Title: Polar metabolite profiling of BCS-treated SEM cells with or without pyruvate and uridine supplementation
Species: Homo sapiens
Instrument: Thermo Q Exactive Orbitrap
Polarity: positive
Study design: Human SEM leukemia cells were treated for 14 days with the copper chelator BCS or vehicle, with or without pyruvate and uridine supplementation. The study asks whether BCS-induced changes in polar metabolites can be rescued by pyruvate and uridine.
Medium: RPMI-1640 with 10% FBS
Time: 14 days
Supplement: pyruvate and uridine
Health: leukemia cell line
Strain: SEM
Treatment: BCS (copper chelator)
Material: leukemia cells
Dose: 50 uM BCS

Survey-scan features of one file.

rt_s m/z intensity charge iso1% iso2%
114 339.215 2.3e5 - - -
116 397.176 5.6e5 - - -
116 764.595 5.2e5 - - -
116 277.200 5.1e5 - - -
116 90.177 4.4e5 - - -
116 308.278 4.1e5 - - -
116 281.173 3.7e5 - - -
116 331.000 3.6e5 - - -
116 549.977 3.4e5 - - -
116 354.246 3.4e5 - - -
116 729.585 3.3e5 - - -
116 305.246 3.3e5 - - -
116 115.075 2.9e5 - - -
116 776.601 2.9e5 - - -
116 90.064 2.9e5 - - -
116 267.194 2.8e5 - - -
116 78.779 2.6e5 - - -
116 742.567 2.3e5 - - -
116 255.195 1.9e5 - - -
116 280.161 1.8e5 - - -
117 265.179 5.0e5 - - -
117 798.625 4.3e5 - - -
117 291.252 4.3e5 - - -
117 437.371 4.2e5 - - -
117 294.226 4.1e5 - - -
117 368.262 4.0e5 - - -
117 343.186 3.5e5 - - -
117 184.069 3.1e5 - - -
117 424.025 2.9e5 - - -
117 353.076 2.8e5 - - -
117 237.184 2.4e5 - - -
117 78.172 2.3e5 - - -
117 233.153 2.3e5 - - -
117 78.284 2.2e5 - - -
119 402.189 5.6e5 - - -
119 162.076 5.4e5 - - -
119 123.080 4.9e5 - - -
119 717.584 4.8e5 - - -
119 290.170 4.6e5 - - -
119 775.631 4.5e5 - - -
